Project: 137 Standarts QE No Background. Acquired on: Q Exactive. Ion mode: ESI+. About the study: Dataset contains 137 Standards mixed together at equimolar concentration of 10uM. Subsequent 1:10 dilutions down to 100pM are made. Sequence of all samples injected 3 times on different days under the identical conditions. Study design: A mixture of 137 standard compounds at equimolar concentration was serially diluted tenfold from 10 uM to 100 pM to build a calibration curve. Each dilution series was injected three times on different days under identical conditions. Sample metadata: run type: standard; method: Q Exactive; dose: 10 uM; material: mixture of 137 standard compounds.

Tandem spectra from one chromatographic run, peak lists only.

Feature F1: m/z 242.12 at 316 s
146.063 = 786 | 114.091 = 10000 | 101.042 = 1420 | 97.065 = 2788

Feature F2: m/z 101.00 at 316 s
101.004 = 758 | 87.002 = 1455 | 83.050 = 10000 | 82.012 = 1891

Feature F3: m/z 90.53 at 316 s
88.005 = 10000 | 83.592 = 454 | 80.489 = 519 | 79.018 = 6108

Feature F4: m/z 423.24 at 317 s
382.176 = 10000 | 364.164 = 560 | 338.113 = 5078 | 325.118 = 997 | 323.089 = 630 | 310.082 = 411 | 232.144 = 2852 | 175.086 = 1665 | 112.112 = 501

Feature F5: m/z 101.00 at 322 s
101.004 = 748 | 91.017 = 411 | 87.002 = 1996 | 83.050 = 10000 | 82.011 = 2725

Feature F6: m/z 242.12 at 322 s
146.063 = 880 | 114.092 = 10000 | 101.042 = 1450 | 97.065 = 2661

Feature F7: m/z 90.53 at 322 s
88.024 = 1736 | 88.005 = 10000 | 79.018 = 6655

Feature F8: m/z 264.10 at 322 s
264.103 = 10000 | 169.029 = 204 | 165.071 = 3765 | 123.024 = 297

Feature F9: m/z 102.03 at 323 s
88.024 = 2622 | 88.001 = 918 | 79.018 = 10000

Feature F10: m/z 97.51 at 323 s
95.009 = 2313 | 86.004 = 10000 | 79.022 = 872 | 76.999 = 4592

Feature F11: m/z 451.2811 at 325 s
232.144 = 3220 | 220.144 = 10000 | 189.114 = 1238 | 180.984 = 580 | 173.071 = 4536 | 162.973 = 695 | 161.071 = 1891 | 160.087 = 457 | 135.092 = 446 | 130.041 = 876

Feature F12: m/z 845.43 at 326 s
813.406 = 4934 | 753.383 = 2905 | 161.096 = 5015 | 149.060 = 6694 | 123.081 = 2517 | 121.065 = 3293 | 112.112 = 10000 | 107.086 = 2878 | 105.070 = 2206 | 93.070 = 2874

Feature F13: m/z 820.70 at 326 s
731.689 = 10000 | 633.764 = 1246 | 604.783 = 3281 | 379.953 = 2920 | 350.975 = 2595 | 323.964 = 1071

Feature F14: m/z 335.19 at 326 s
278.090 = 10000 | 276.136 = 1445 | 255.131 = 1064 | 225.066 = 787 | 176.070 = 1321 | 174.055 = 2205 | 173.071 = 2317 | 160.043 = 789 | 146.060 = 2402 | 84.081 = 996

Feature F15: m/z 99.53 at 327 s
97.010 = 991 | 95.009 = 2532 | 88.005 = 2368 | 86.004 = 10000 | 81.070 = 2507 | 79.055 = 492 | 79.022 = 712 | 76.999 = 4304

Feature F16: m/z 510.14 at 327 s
351.101 = 1448 | 315.082 = 1499 | 257.095 = 2688 | 239.085 = 2964 | 213.105 = 4102 | 211.090 = 2571 | 160.043 = 8101 | 128.053 = 1862 | 122.096 = 1184 | 114.037 = 10000

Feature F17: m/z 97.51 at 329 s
95.009 = 2412 | 86.004 = 10000 | 79.055 = 428 | 79.022 = 872 | 76.999 = 3914

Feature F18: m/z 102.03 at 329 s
88.024 = 3850 | 88.001 = 1089 | 79.018 = 10000

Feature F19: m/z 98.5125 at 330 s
95.009 = 2092 | 90.948 = 988 | 87.005 = 10000 | 86.004 = 6841 | 81.070 = 2206 | 79.022 = 697 | 77.999 = 2505 | 76.999 = 3350

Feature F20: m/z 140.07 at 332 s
140.068 = 10000 | 116.973 = 923 | 116.966 = 4675 | 114.089 = 423 | 111.968 = 792 | 98.956 = 613 | 80.945 = 1043

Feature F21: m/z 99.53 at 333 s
97.010 = 1041 | 95.009 = 3188 | 88.005 = 2471 | 86.004 = 10000 | 83.086 = 485 | 81.070 = 2399 | 79.055 = 473 | 79.022 = 682 | 76.999 = 2803

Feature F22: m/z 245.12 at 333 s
245.117 = 10000 | 231.102 = 2520 | 184.977 = 850 | 169.097 = 2727 | 166.966 = 661 | 162.973 = 452 | 114.115 = 1624 | 99.092 = 6191 | 88.953 = 482 | 84.960 = 511

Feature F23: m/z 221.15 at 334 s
221.153 = 1646 | 203.143 = 458 | 163.112 = 10000 | 145.101 = 1288

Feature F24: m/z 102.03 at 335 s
88.024 = 2947 | 88.000 = 1369 | 84.053 = 476 | 79.018 = 10000

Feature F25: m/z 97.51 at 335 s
95.009 = 2593 | 86.004 = 10000 | 79.022 = 742 | 76.999 = 5122

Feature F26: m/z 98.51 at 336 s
96.010 = 730 | 95.009 = 1248 | 90.948 = 911 | 87.005 = 10000 | 86.004 = 5020 | 81.070 = 1523 | 78.000 = 1870 | 76.999 = 2671

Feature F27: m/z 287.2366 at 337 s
287.236 = 1470 | 269.226 = 10000 | 229.195 = 2881 | 213.164 = 3352 | 173.132 = 1458 | 161.132 = 1792 | 159.117 = 3879 | 147.117 = 3232 | 135.117 = 2224 | 133.101 = 1611

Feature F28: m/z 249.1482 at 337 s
249.148 = 10000 | 231.138 = 5952 | 203.143 = 4800 | 191.106 = 9839 | 189.127 = 3677 | 173.096 = 6729 | 163.112 = 4395 | 161.096 = 3254 | 145.101 = 6382 | 107.086 = 3186

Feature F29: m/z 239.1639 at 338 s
221.153 = 1970 | 203.143 = 585 | 163.112 = 10000 | 145.101 = 1070

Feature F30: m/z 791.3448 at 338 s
407.167 = 422 | 361.162 = 482 | 289.141 = 1248 | 261.146 = 10000 | 243.135 = 1073 | 163.112 = 1885 | 141.016 = 1024

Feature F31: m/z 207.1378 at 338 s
207.138 = 10000 | 189.127 = 1625 | 179.143 = 1365 | 161.132 = 2286 | 151.112 = 1893 | 149.096 = 2452 | 133.101 = 1406 | 121.101 = 1276 | 119.086 = 1331 | 107.086 = 1375

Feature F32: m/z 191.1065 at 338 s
191.107 = 10000 | 173.096 = 4229 | 163.112 = 1816 | 149.096 = 1876 | 145.101 = 4824 | 135.080 = 1208 | 133.101 = 2952 | 133.065 = 1376 | 131.086 = 1283 | 105.070 = 1274

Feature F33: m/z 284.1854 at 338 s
173.096 = 1874 | 163.112 = 10000 | 145.101 = 5840 | 135.117 = 1211 | 133.101 = 1247 | 121.101 = 955 | 119.086 = 1008 | 107.086 = 1875 | 105.070 = 1747 | 93.070 = 1630

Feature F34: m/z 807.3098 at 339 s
323.116 = 9951 | 313.132 = 721 | 305.106 = 1577 | 295.121 = 10000 | 277.111 = 5576 | 255.090 = 1081 | 243.090 = 6343 | 237.079 = 981 | 225.080 = 6865 | 163.112 = 1140

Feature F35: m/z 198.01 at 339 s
193.002 = 4539 | 174.991 = 10000 | 157.070 = 873 | 156.981 = 2512 | 128.986 = 487

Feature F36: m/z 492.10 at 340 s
421.029 = 9160 | 246.925 = 10000 | 201.091 = 2130

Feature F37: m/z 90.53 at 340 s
88.005 = 10000 | 87.005 = 710 | 79.018 = 5093

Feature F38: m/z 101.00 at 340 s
101.004 = 997 | 87.002 = 776 | 83.050 = 10000 | 82.012 = 1053

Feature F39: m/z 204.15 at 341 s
204.147 = 6353 | 195.051 = 2423 | 186.136 = 1920 | 162.973 = 1271 | 162.136 = 1384 | 162.099 = 1067 | 160.120 = 1000 | 146.104 = 10000 | 145.101 = 2979 | 84.960 = 1930

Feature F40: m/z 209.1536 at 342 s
209.154 = 4011 | 191.143 = 3254 | 173.132 = 5869 | 151.112 = 7422 | 149.132 = 3296 | 133.101 = 10000 | 131.086 = 2937 | 109.101 = 3779 | 107.086 = 2891 | 85.065 = 3318

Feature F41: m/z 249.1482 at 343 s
249.148 = 10000 | 231.138 = 4966 | 203.143 = 4744 | 191.107 = 9546 | 189.127 = 3831 | 173.096 = 6958 | 163.111 = 4297 | 161.096 = 3308 | 145.101 = 5654 | 107.086 = 3088

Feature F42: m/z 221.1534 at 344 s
221.153 = 1346 | 203.143 = 418 | 163.112 = 10000 | 145.101 = 1263

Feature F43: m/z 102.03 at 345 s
88.024 = 2876 | 88.000 = 716 | 84.053 = 600 | 79.018 = 10000

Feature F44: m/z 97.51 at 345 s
95.009 = 2788 | 86.004 = 10000 | 79.022 = 831 | 76.999 = 5034

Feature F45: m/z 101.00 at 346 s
101.003 = 1232 | 98.007 = 539 | 89.002 = 1181 | 87.002 = 1675 | 83.050 = 10000 | 82.012 = 1298

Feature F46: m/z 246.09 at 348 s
236.087 = 2153 | 224.086 = 5357 | 222.072 = 1973 | 144.981 = 1740 | 116.986 = 1783 | 113.964 = 7636 | 100.991 = 5824 | 99.092 = 1955 | 98.975 = 2445 | 97.992 = 10000

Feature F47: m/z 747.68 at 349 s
620.780 = 756 | 576.764 = 10000 | 450.866 = 513 | 448.852 = 1261 | 366.971 = 871 | 345.835 = 469 | 323.963 = 1937 | 322.956 = 8584 | 321.948 = 439 | 232.945 = 483

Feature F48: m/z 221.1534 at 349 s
221.153 = 2849 | 203.143 = 471 | 163.112 = 10000 | 161.132 = 688 | 145.101 = 1442

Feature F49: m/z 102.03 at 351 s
88.024 = 4197 | 88.000 = 546 | 84.053 = 637 | 79.018 = 10000

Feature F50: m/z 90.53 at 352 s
88.024 = 1251 | 88.005 = 10000 | 79.018 = 5029

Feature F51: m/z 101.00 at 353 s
89.002 = 765 | 87.002 = 1196 | 86.004 = 635 | 83.050 = 10000 | 82.012 = 1687

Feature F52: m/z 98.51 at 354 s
96.010 = 526 | 95.009 = 947 | 90.948 = 860 | 87.005 = 10000 | 86.004 = 3245 | 81.070 = 1558 | 77.999 = 1713 | 76.999 = 1193

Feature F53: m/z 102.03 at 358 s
88.024 = 3484 | 88.000 = 534 | 84.053 = 617 | 79.018 = 10000

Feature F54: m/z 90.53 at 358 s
88.024 = 1274 | 88.005 = 10000 | 84.946 = 573 | 79.018 = 2019

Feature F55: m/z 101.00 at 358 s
101.004 = 888 | 89.002 = 1547 | 87.002 = 938 | 83.050 = 10000 | 82.012 = 1131

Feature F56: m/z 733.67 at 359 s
563.757 = 2998 | 352.955 = 2893 | 344.824 = 773 | 336.936 = 5312 | 309.948 = 10000

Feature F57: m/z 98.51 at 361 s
96.010 = 788 | 90.948 = 860 | 87.005 = 10000 | 86.004 = 3179 | 81.070 = 1913 | 79.055 = 487 | 77.999 = 2220 | 76.999 = 1218

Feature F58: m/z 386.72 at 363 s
345.659 = 4880 | 345.157 = 6655 | 336.155 = 1471 | 320.139 = 3032 | 306.130 = 1417 | 159.055 = 1622 | 145.040 = 4563 | 131.049 = 10000 | 117.034 = 3909 | 89.039 = 3352

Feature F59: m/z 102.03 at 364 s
88.024 = 3047 | 88.000 = 400 | 84.053 = 419 | 79.018 = 10000

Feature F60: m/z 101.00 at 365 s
101.004 = 1052 | 98.008 = 458 | 89.002 = 2173 | 87.002 = 1395 | 83.050 = 10000 | 82.011 = 1704 | 77.997 = 407

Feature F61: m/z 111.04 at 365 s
97.010 = 3638 | 93.070 = 842 | 88.005 = 10000 | 87.005 = 546 | 79.000 = 631

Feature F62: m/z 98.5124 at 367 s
96.010 = 1060 | 95.009 = 1072 | 90.948 = 992 | 87.005 = 10000 | 86.004 = 3435 | 81.070 = 2144 | 77.999 = 2161 | 76.999 = 1046

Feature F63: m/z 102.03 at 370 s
88.024 = 1842 | 88.000 = 574 | 84.053 = 788 | 79.018 = 10000

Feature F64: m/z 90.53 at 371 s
88.005 = 10000 | 79.018 = 2710

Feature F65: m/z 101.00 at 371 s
89.003 = 1203 | 87.002 = 891 | 83.050 = 10000 | 82.012 = 969

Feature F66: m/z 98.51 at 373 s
96.010 = 853 | 95.009 = 898 | 90.948 = 808 | 87.005 = 10000 | 86.004 = 2251 | 81.070 = 2791 | 77.999 = 2360 | 76.999 = 1092

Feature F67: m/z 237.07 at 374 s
216.045 = 10000 | 198.056 = 1606

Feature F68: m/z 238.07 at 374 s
217.545 = 513 | 217.043 = 10000 | 216.546 = 2367 | 209.532 = 514 | 199.559 = 522 | 199.060 = 948 | 198.559 = 1035 | 198.057 = 567

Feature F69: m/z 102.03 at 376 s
88.024 = 3057 | 79.018 = 10000

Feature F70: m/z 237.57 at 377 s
217.043 = 1324 | 216.045 = 10000 | 213.881 = 527 | 198.056 = 1156 | 187.107 = 801 | 166.111 = 588 | 152.989 = 740 | 134.979 = 1329 | 84.045 = 626

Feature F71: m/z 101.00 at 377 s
101.003 = 1354 | 89.003 = 1375 | 87.002 = 1120 | 83.050 = 10000 | 82.011 = 486 | 77.997 = 548

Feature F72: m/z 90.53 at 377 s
88.005 = 10000 | 79.018 = 2852

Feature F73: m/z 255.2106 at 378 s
255.210 = 10000 | 199.148 = 781 | 173.132 = 1266 | 161.132 = 866 | 159.117 = 3232 | 147.117 = 3284 | 145.101 = 3333 | 133.101 = 2233 | 121.101 = 933 | 81.070 = 1209

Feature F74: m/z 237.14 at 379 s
217.108 = 1025 | 216.045 = 10000 | 198.056 = 1969 | 187.106 = 1111 | 152.989 = 1212 | 134.979 = 2668 | 115.965 = 679 | 112.019 = 450 | 88.921 = 490

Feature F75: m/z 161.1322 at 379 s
161.132 = 10000 | 133.101 = 2139 | 119.086 = 3005 | 117.070 = 240 | 105.070 = 2781 | 95.086 = 225 | 93.070 = 467 | 91.055 = 1002 | 81.070 = 632 | 79.055 = 212

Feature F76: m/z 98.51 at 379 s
96.010 = 847 | 95.009 = 749 | 90.948 = 944 | 87.005 = 10000 | 86.004 = 2646 | 81.070 = 1663 | 77.999 = 887 | 76.999 = 874

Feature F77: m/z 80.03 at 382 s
76.999 = 10000

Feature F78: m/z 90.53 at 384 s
88.005 = 10000 | 79.018 = 2406

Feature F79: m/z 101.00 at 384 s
89.002 = 1632 | 87.002 = 1055 | 83.050 = 10000 | 82.012 = 934

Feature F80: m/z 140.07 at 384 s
140.068 = 10000 | 134.996 = 1624 | 116.986 = 4531 | 116.972 = 775 | 114.089 = 511 | 111.969 = 520 | 98.976 = 8369

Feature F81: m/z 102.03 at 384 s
88.024 = 1950 | 84.053 = 646 | 79.018 = 10000

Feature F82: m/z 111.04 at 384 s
97.010 = 4150 | 93.070 = 1183 | 88.005 = 10000 | 83.050 = 440

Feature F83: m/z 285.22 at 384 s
285.221 = 10000 | 267.210 = 2874 | 227.179 = 643 | 215.143 = 857 | 175.148 = 6685 | 173.132 = 2216 | 161.132 = 513 | 147.117 = 784 | 123.081 = 4250 | 97.065 = 4194

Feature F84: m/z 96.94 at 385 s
86.004 = 7594 | 79.055 = 10000 | 76.999 = 3290

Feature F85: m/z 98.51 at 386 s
96.010 = 436 | 90.948 = 728 | 87.005 = 10000 | 86.004 = 1495 | 81.070 = 1891 | 79.055 = 414 | 77.999 = 2229 | 76.999 = 422

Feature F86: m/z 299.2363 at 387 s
299.236 = 4509 | 281.226 = 10000 | 185.132 = 1836 | 175.148 = 2261 | 171.117 = 1949 | 161.132 = 5063 | 159.117 = 3123 | 149.132 = 2365 | 147.117 = 1836 | 85.065 = 3320

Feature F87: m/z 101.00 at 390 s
101.003 = 1498 | 98.008 = 519 | 89.002 = 1660 | 87.002 = 1094 | 83.050 = 10000 | 82.012 = 646

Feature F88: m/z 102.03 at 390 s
88.024 = 2365 | 88.001 = 581 | 84.053 = 698 | 79.018 = 10000

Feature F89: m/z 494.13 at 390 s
494.131 = 661 | 411.183 = 6660 | 369.137 = 1011 | 267.140 = 718 | 266.133 = 10000 | 224.087 = 677 | 85.029 = 428

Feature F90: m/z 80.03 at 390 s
77.988 = 5112 | 76.999 = 10000

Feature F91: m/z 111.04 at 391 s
97.010 = 3276 | 93.070 = 542 | 88.005 = 10000 | 83.050 = 421

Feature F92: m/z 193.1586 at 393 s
193.159 = 10000 | 175.148 = 5244 | 135.117 = 3271 | 133.101 = 1710 | 123.117 = 2063 | 119.086 = 2063 | 109.101 = 1437 | 109.065 = 5332 | 107.086 = 1841 | 93.070 = 1458

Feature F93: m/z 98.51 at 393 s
96.010 = 534 | 95.009 = 421 | 90.948 = 752 | 87.005 = 10000 | 86.004 = 1193 | 81.070 = 1353 | 77.999 = 1588 | 76.999 = 792

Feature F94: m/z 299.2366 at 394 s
299.236 = 4121 | 281.226 = 10000 | 189.127 = 1724 | 175.148 = 1707 | 171.117 = 1802 | 161.132 = 4519 | 159.117 = 3008 | 149.132 = 2102 | 131.086 = 1781 | 85.065 = 2688

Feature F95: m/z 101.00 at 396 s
101.004 = 1095 | 98.008 = 1123 | 89.002 = 1931 | 87.002 = 452 | 83.050 = 10000 | 82.012 = 1185

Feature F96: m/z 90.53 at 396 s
88.005 = 10000 | 84.946 = 633 | 79.018 = 1421

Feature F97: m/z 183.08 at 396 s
183.080 = 2900 | 159.969 = 586 | 155.975 = 726 | 141.959 = 1063 | 131.974 = 432 | 113.964 = 3247 | 105.034 = 10000

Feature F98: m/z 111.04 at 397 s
97.010 = 3875 | 93.070 = 538 | 88.005 = 10000

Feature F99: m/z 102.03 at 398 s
90.001 = 806 | 88.023 = 3088 | 88.001 = 438 | 84.053 = 775 | 79.018 = 10000

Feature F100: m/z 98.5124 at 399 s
96.010 = 993 | 95.009 = 707 | 90.948 = 1049 | 87.005 = 10000 | 86.004 = 1625 | 81.071 = 1541 | 77.999 = 1572 | 76.999 = 536
